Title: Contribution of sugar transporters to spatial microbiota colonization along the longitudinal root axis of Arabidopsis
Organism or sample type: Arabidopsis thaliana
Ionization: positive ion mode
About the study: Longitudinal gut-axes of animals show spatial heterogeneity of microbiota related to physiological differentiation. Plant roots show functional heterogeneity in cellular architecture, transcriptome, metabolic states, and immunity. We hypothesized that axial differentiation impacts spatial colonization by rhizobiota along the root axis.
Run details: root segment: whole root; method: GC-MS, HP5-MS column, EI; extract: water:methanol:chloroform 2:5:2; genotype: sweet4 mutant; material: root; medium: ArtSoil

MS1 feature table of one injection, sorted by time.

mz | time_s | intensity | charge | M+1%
111.0 | 814 | 2.3e3 | - | -
242.0 | 814 | 2.2e3 | - | -
199.0 | 814 | 2.1e3 | - | -
345.2 | 814 | 6.4e3 | - | -
163.0 | 814 | 5.7e3 | - | -
317.1 | 814 | 5.5e3 | - | -
318.1 | 814 | 5.2e3 | - | -
255.1 | 814 | 4.2e3 | - | -
271.1 | 814 | 3.5e3 | - | -
177.0 | 814 | 3.5e3 | - | -
170.0 | 814 | 2.9e3 | - | -
332.1 | 814 | 2.6e3 | - | -
169.0 | 814 | 1.2e4 | - | -
331.1 | 814 | 6.6e3 | - | -
215.1 | 814 | 4.3e3 | - | -
360.1 | 814 | 2.3e3 | - | -
435.2 | 814 | 2.2e3 | - | -
270.0 | 814 | 2.1e3 | - | -
253.0 | 815 | 4.7e3 | - | -
333.1 | 817 | 4.1e3 | 1 | 31
277.1 | 817 | 2.4e3 | - | -
152.0 | 819 | 2.9e3 | - | -
317.1 | 821 | 5.9e3 | 1 | 27
201.1 | 821 | 4.6e3 | - | -
295.1 | 821 | 1.6e4 | 1 | 25
221.0 | 821 | 5.7e3 | 1 | 23
251.0 | 821 | 3.3e3 | - | -
258.1 | 821 | 2.8e3 | - | -
140.0 | 821 | 2.1e3 | - | -
188.1 | 821 | 8.7e3 | - | -
220.1 | 821 | 2.8e3 | - | -
257.1 | 821 | 9.2e3 | - | -
247.1 | 821 | 6.3e3 | 1 | 23
172.0 | 822 | 2.4e3 | - | -
299.0 | 822 | 6.9e3 | 1 | 29
174.0 | 822 | 2.7e3 | - | -
333.1 | 825 | 5.5e3 | 1 | 30
277.1 | 825 | 4.4e3 | - | -
276.1 | 825 | 2.7e3 | - | -
331.1 | 825 | 2.4e3 | - | -
103.0 | 825 | 1.5e4 | - | -
307.1 | 825 | 7.4e3 | 1 | 25
205.1 | 825 | 7.2e3 | 1 | 25
305.1 | 825 | 6.4e3 | 1 | 34
189.0 | 825 | 5.3e3 | - | -
204.0 | 825 | 5.1e3 | - | -
219.0 | 825 | 3.3e3 | - | -
278.1 | 825 | 1.8e3 | - | -
94.0 | 829 | 3.6e3 | - | -
92.0 | 829 | 1.9e3 | - | -
120.0 | 829 | 1.6e4 | - | -
93.0 | 829 | 5.9e3 | - | -
65.0 | 829 | 3.4e3 | - | -
91.0 | 829 | 6.7e3 | - | -
119.0 | 829 | 3.2e3 | - | -
216.0 | 830 | 2.0e3 | - | -
186.0 | 830 | 2.6e3 | - | -
218.1 | 830 | 4.7e3 | - | -
219.1 | 830 | 3.1e3 | - | -
189.0 | 830 | 3.0e3 | - | -
259.1 | 830 | 2.5e3 | - | -
228.0 | 830 | 2.0e3 | - | -
128.1 | 831 | 1.5e4 | - | -
244.1 | 831 | 1.4e4 | 1 | 26
258.1 | 831 | 7.8e3 | - | -
129.0 | 831 | 5.5e3 | - | -
172.1 | 831 | 5.2e3 | - | -
156.0 | 831 | 3.9e3 | - | -
82.0 | 831 | 3.0e3 | - | -
154.0 | 831 | 2.6e3 | - | -
451.2 | 831 | 2.5e3 | 1 | 30
68.0 | 831 | 2.4e3 | - | -
303.1 | 831 | 2.1e3 | - | -
302.1 | 831 | 5.7e3 | - | -
346.1 | 831 | 2.1e3 | - | -
392.2 | 831 | 8.4e3 | 1 | 39
276.1 | 831 | 4.0e3 | 1 | 30
206.0 | 831 | 2.1e3 | - | -
429.1 | 833 | 6.8e3 | - | -
355.0 | 833 | 4.3e3 | 1 | 40
281.0 | 833 | 2.7e3 | - | -
431.1 | 833 | 2.3e3 | 1 | 32
221.0 | 833 | 5.1e3 | - | -
430.1 | 833 | 3.3e3 | - | -
341.0 | 833 | 3.2e3 | 1 | 33
118.0 | 835 | 3.1e3 | - | -
357.1 | 835 | 3.2e3 | 1 | 31
299.0 | 835 | 4.0e3 | 1 | 31
227.0 | 835 | 2.5e3 | - | -
140.0 | 836 | 2.4e3 | - | -
193.0 | 837 | 4.5e3 | 1 | 20
370.1 | 837 | 2.3e3 | 1 | 33
189.0 | 838 | 4.4e3 | - | -
174.1 | 838 | 4.4e3 | - | -
217.1 | 838 | 1.4e4 | - | -
142.1 | 838 | 7.0e3 | - | -
203.1 | 838 | 2.0e3 | - | -
256.1 | 839 | 2.9e3 | - | -
157.0 | 839 | 6.1e3 | 1 | 21
292.1 | 840 | 4.5e3 | 1 | 34
219.0 | 840 | 3.1e3 | - | -
117.0 | 840 | 1.1e4 | - | -
333.1 | 840 | 7.5e3 | 1 | 32
185.0 | 840 | 5.7e3 | - | -
171.0 | 840 | 3.1e3 | - | -
331.0 | 840 | 2.2e3 | - | -
144.0 | 840 | 1.9e3 | - | -
244.0 | 840 | 1.8e3 | - | -
257.1 | 840 | 1.7e4 | 1 | 26
133.0 | 840 | 1.6e4 | - | -
129.0 | 840 | 1.3e4 | - | -
221.1 | 840 | 1.3e4 | 1 | 25
231.1 | 840 | 9.9e3 | 1 | 26
67.0 | 840 | 7.8e3 | - | -
143.0 | 840 | 6.6e3 | - | -
229.1 | 840 | 5.1e3 | - | -
190.0 | 840 | 3.8e3 | - | -
99.0 | 840 | 2.6e3 | - | -
151.0 | 840 | 1.9e3 | - | -
169.0 | 840 | 1.9e3 | - | -
305.1 | 841 | 1.7e4 | 1 | 29
285.0 | 841 | 6.9e3 | 1 | 25
115.0 | 841 | 6.1e3 | - | -
319.1 | 841 | 5.9e3 | 1 | 34
116.0 | 841 | 4.6e3 | - | -
215.0 | 841 | 4.5e3 | - | -
301.1 | 841 | 4.4e3 | 1 | 34
150.0 | 841 | 3.5e3 | - | -
163.1 | 841 | 2.8e3 | - | -
141.0 | 841 | 2.7e3 | - | -
201.0 | 841 | 2.5e3 | - | -
110.9 | 841 | 2.4e3 | - | -
95.0 | 841 | 1.9e3 | - | -
303.1 | 841 | 4.6e3 | - | -
245.0 | 841 | 3.8e3 | - | -
346.2 | 845 | 1.8e3 | - | -
129.0 | 845 | 8.3e3 | - | -
145.0 | 845 | 4.9e3 | - | -
285.2 | 845 | 1.7e4 | 1 | 24
132.0 | 845 | 8.0e3 | - | -
160.1 | 845 | 4.8e3 | - | -
146.1 | 845 | 5.4e3 | - | -
191.0 | 845 | 6.8e3 | - | -
218.1 | 846 | 7.5e3 | - | -
230.0 | 846 | 2.2e3 | - | -
331.1 | 846 | 1.9e3 | - | -
193.0 | 846 | 2.3e3 | - | -
231.1 | 846 | 3.0e3 | - | -
118.0 | 846 | 1.4e4 | - | -
189.0 | 846 | 3.8e3 | - | -
119.0 | 846 | 3.6e3 | - | -
192.0 | 846 | 2.0e3 | - | -
209.1 | 846 | 9.7e3 | 1 | 20
194.1 | 846 | 3.5e3 | - | -
179.0 | 846 | 3.1e3 | - | -
178.0 | 846 | 1.9e3 | - | -
224.1 | 847 | 9.6e3 | 1 | 22
203.0 | 847 | 1.9e3 | - | -
333.1 | 847 | 1.0e4 | 1 | 36
220.0 | 847 | 1.8e3 | - | -
219.1 | 847 | 5.1e3 | - | -
305.1 | 847 | 4.4e3 | 1 | 29
271.0 | 847 | 1.9e3 | - | -
292.1 | 847 | 1.1e4 | 1 | 28
277.1 | 847 | 2.2e3 | - | -
174.1 | 852 | 3.3e3 | - | -
173.0 | 852 | 2.9e3 | - | -
172.0 | 852 | 1.8e3 | - | -
316.1 | 852 | 4.2e3 | 1 | 32
379.2 | 856 | 4.8e3 | 1 | 34
132.0 | 857 | 5.3e3 | - | -
99.0 | 857 | 4.3e3 | - | -
97.0 | 857 | 3.0e3 | - | -
183.0 | 857 | 2.4e3 | - | -
191.1 | 857 | 1.2e4 | - | -
204.1 | 857 | 1.2e4 | - | -
218.1 | 857 | 9.7e3 | - | -
234.1 | 857 | 4.5e3 | - | -
61.0 | 857 | 4.1e3 | - | -
226.0 | 857 | 3.2e3 | - | -
186.0 | 857 | 3.1e3 | - | -
86.0 | 857 | 3.0e3 | - | -
192.0 | 857 | 2.9e3 | - | -
114.0 | 857 | 2.6e3 | - | -
391.1 | 857 | 2.3e3 | - | -
154.0 | 857 | 2.2e3 | - | -
98.0 | 857 | 2.0e3 | - | -
247.1 | 857 | 1.6e4 | - | -
101.0 | 857 | 1.4e4 | - | -
189.1 | 857 | 1.3e4 | - | -
176.0 | 857 | 1.3e4 | 1 | 22
116.0 | 857 | 1.3e4 | - | -
172.1 | 857 | 1.2e4 | - | -
205.1 | 857 | 9.0e3 | - | -
156.1 | 857 | 8.6e3 | - | -
288.1 | 857 | 7.8e3 | - | -
258.1 | 857 | 7.6e3 | - | -
257.1 | 857 | 7.6e3 | - | -
230.1 | 857 | 7.4e3 | - | -
244.1 | 857 | 6.6e3 | - | -
214.0 | 857 | 6.6e3 | - | -
163.0 | 857 | 6.4e3 | 1 | 21
188.1 | 857 | 6.1e3 | - | -
228.0 | 857 | 5.0e3 | - | -
113.0 | 857 | 5.0e3 | - | -
248.1 | 857 | 4.8e3 | - | -
216.1 | 857 | 4.7e3 | - | -
215.1 | 857 | 4.7e3 | - | -
190.0 | 857 | 4.5e3 | - | -
422.1 | 857 | 4.4e3 | 1 | 27
135.0 | 857 | 4.3e3 | - | -
406.2 | 857 | 4.1e3 | 1 | 45
304.1 | 857 | 3.9e3 | - | -
229.1 | 857 | 3.9e3 | - | -
347.1 | 857 | 3.6e3 | - | -
85.0 | 857 | 3.6e3 | - | -
259.1 | 857 | 3.3e3 | - | -
261.1 | 857 | 2.8e3 | - | -
289.1 | 857 | 2.8e3 | - | -
171.0 | 857 | 2.6e3 | - | -
169.0 | 857 | 2.5e3 | - | -
306.1 | 857 | 2.4e3 | - | -
141.0 | 857 | 2.3e3 | - | -
260.1 | 857 | 2.3e3 | - | -
302.1 | 857 | 2.3e3 | - | -
303.1 | 857 | 2.2e3 | - | -
198.0 | 857 | 2.1e3 | - | -
362.1 | 857 | 2.1e3 | - | -
305.1 | 857 | 2.1e3 | - | -
278.0 | 857 | 1.9e3 | - | -
392.1 | 857 | 1.9e3 | 1 | 39
262.0 | 857 | 1.8e3 | - | -
68.0 | 857 | 1.8e3 | - | -
72.1 | 857 | 1.2e4 | - | -
264.1 | 857 | 9.0e3 | 1 | 26
102.0 | 857 | 5.4e3 | - | -
332.1 | 857 | 4.8e3 | - | -
200.0 | 857 | 4.7e3 | - | -
272.1 | 857 | 4.6e3 | - | -
203.1 | 857 | 4.4e3 | - | -
83.0 | 857 | 4.1e3 | - | -
201.0 | 857 | 3.3e3 | - | -
378.2 | 857 | 3.3e3 | - | -
256.0 | 857 | 3.1e3 | - | -
160.0 | 857 | 3.1e3 | - | -
206.1 | 857 | 2.9e3 | - | -
274.0 | 857 | 2.5e3 | - | -
333.1 | 857 | 2.4e3 | - | -
170.0 | 857 | 2.4e3 | - | -
185.0 | 857 | 2.4e3 | - | -
307.1 | 857 | 2.4e3 | - | -
168.0 | 857 | 2.2e3 | - | -
242.0 | 857 | 2.2e3 | - | -
285.1 | 857 | 2.2e3 | - | -
286.0 | 857 | 2.1e3 | - | -
111.0 | 857 | 2.1e3 | - | -
151.0 | 857 | 2.0e3 | - | -
202.0 | 857 | 1.8e3 | - | -
273.1 | 857 | 2.7e3 | - | -
346.1 | 857 | 2.1e3 | - | -
161.0 | 857 | 1.8e3 | - | -
128.0 | 858 | 3.7e3 | - | -
275.1 | 859 | 3.1e3 | - | -
211.0 | 859 | 3.9e3 | - | -
243.1 | 861 | 5.5e3 | - | -
220.0 | 861 | 2.3e3 | - | -
335.1 | 861 | 1.1e4 | 1 | 30
271.1 | 861 | 3.6e3 | - | -
279.1 | 862 | 6.5e3 | 1 | 25
192.0 | 862 | 3.1e3 | - | -
281.0 | 863 | 3.8e3 | - | -
221.1 | 863 | 1.0e4 | 1 | 26
295.1 | 863 | 3.5e3 | - | -
369.1 | 863 | 2.3e3 | 1 | 31
175.0 | 863 | 3.1e3 | - | -
219.1 | 863 | 5.3e3 | - | -
242.0 | 863 | 3.4e3 | - | -
159.0 | 863 | 2.8e3 | - | -
307.1 | 864 | 3.0e3 | 1 | 30
345.1 | 864 | 2.6e3 | - | -
156.0 | 866 | 5.1e3 | - | -
172.0 | 866 | 3.7e3 | - | -
170.0 | 866 | 2.9e3 | - | -
187.0 | 866 | 2.7e3 | - | -
200.0 | 866 | 2.1e3 | - | -
227.1 | 866 | 8.2e3 | - | -
84.0 | 866 | 7.2e3 | - | -
128.0 | 866 | 3.9e3 | - | -
186.1 | 866 | 3.0e3 | - | -
202.1 | 867 | 4.4e3 | - | -
155.0 | 867 | 3.4e3 | - | -
241.0 | 868 | 2.4e3 | - | -
179.0 | 868 | 2.3e3 | - | -
176.0 | 870 | 3.6e3 | - | -
247.0 | 870 | 3.6e3 | - | -
245.1 | 870 | 1.6e4 | - | -
89.0 | 870 | 7.9e3 | - | -
246.1 | 870 | 7.8e3 | - | -
231.1 | 870 | 6.5e3 | - | -
258.0 | 870 | 4.3e3 | - | -
244.0 | 870 | 2.5e3 | - | -
232.0 | 870 | 2.0e3 | - | -
214.0 | 870 | 1.9e3 | - | -
172.1 | 870 | 4.4e3 | - | -
288.1 | 870 | 3.2e3 | 1 | 32
277.1 | 872 | 5.8e3 | - | -
242.0 | 872 | 5.7e3 | - | -
364.1 | 872 | 3.8e3 | - | -
389.1 | 872 | 3.6e3 | 1 | 41
278.1 | 872 | 2.0e3 | - | -
298.0 | 872 | 1.8e3 | - | -
89.0 | 875 | 9.3e3 | - | -
345.1 | 875 | 4.7e3 | - | -
163.0 | 875 | 4.2e3 | 1 | 17
220.1 | 875 | 1.5e4 | - | -
365.2 | 875 | 9.7e3 | 1 | 34
301.1 | 875 | 4.5e3 | - | -
375.1 | 875 | 4.0e3 | - | -
233.0 | 875 | 3.5e3 | - | -
291.1 | 875 | 3.1e3 | - | -
222.0 | 875 | 2.6e3 | - | -
81.0 | 875 | 2.3e3 | - | -
346.1 | 875 | 2.0e3 | - | -
191.1 | 875 | 1.6e4 | 1 | 18
335.1 | 875 | 8.5e3 | 1 | 31
221.1 | 875 | 6.9e3 | - | -
85.0 | 875 | 4.7e3 | - | -
113.0 | 875 | 4.5e3 | - | -
169.1 | 875 | 4.4e3 | - | -
361.1 | 875 | 4.4e3 | 1 | 26
118.0 | 875 | 4.3e3 | - | -
271.0 | 875 | 3.6e3 | - | -
145.0 | 875 | 3.4e3 | - | -
177.0 | 875 | 2.6e3 | - | -
273.1 | 875 | 2.5e3 | - | -
406.2 | 875 | 2.1e3 | - | -
466.2 | 875 | 2.0e3 | - | -
451.2 | 875 | 1.9e3 | 1 | 38
159.0 | 875 | 1.4e4 | - | -
143.0 | 875 | 1.3e4 | - | -
203.1 | 875 | 1.1e4 | - | -
229.1 | 875 | 9.5e3 | - | -
303.1 | 875 | 7.2e3 | - | -
230.1 | 875 | 6.9e3 | - | -
435.2 | 875 | 6.7e3 | 1 | 42
216.1 | 875 | 5.3e3 | - | -
142.0 | 875 | 4.6e3 | - | -
199.0 | 875 | 4.4e3 | - | -
135.0 | 875 | 4.3e3 | - | -
71.0 | 875 | 3.9e3 | - | -
119.0 | 875 | 3.7e3 | - | -
197.0 | 875 | 3.5e3 | - | -
161.0 | 875 | 3.4e3 | - | -
176.0 | 875 | 3.3e3 | - | -
241.1 | 875 | 3.1e3 | - | -
232.1 | 875 | 3.1e3 | - | -
213.0 | 875 | 3.0e3 | - | -
304.1 | 875 | 2.7e3 | - | -
445.2 | 875 | 2.2e3 | - | -
98.0 | 875 | 2.1e3 | - | -
90.0 | 875 | 1.9e3 | - | -
99.0 | 876 | 1.7e4 | - | -
101.0 | 876 | 1.7e4 | - | -
259.1 | 876 | 1.5e4 | - | -
102.0 | 876 | 1.3e4 | - | -
115.0 | 876 | 1.2e4 | - | -
246.1 | 876 | 1.1e4 | - | -
158.0 | 876 | 1.1e4 | - | -
242.1 | 876 | 1.0e4 | - | -
318.1 | 876 | 1.0e4 | - | -
260.1 | 876 | 9.1e3 | - | -
86.0 | 876 | 8.8e3 | - | -
215.1 | 876 | 8.6e3 | - | -
186.1 | 876 | 7.9e3 | - | -
84.0 | 876 | 7.4e3 | - | -
302.1 | 876 | 7.3e3 | - | -
315.1 | 876 | 7.2e3 | - | -
231.1 | 876 | 6.9e3 | - | -
257.1 | 876 | 6.6e3 | - | -
70.0 | 876 | 6.5e3 | - | -
314.1 | 876 | 5.3e3 | - | -
200.1 | 876 | 5.2e3 | - | -
155.0 | 876 | 4.9e3 | - | -
141.0 | 876 | 4.8e3 | - | -
160.0 | 876 | 4.6e3 | - | -
228.1 | 876 | 4.6e3 | - | -
285.1 | 876 | 4.4e3 | - | -
144.0 | 876 | 4.3e3 | - | -
198.0 | 876 | 3.9e3 | - | -
185.0 | 876 | 3.4e3 | - | -
156.0 | 876 | 3.3e3 | - | -
208.0 | 876 | 2.9e3 | - | -
272.0 | 876 | 2.7e3 | - | -
227.0 | 876 | 2.7e3 | - | -
170.1 | 876 | 2.5e3 | - | -
290.1 | 876 | 2.1e3 | - | -
286.0 | 876 | 2.1e3 | - | -
270.0 | 876 | 2.0e3 | - | -
269.0 | 876 | 1.9e3 | - | -
288.1 | 876 | 9.1e3 | - | -
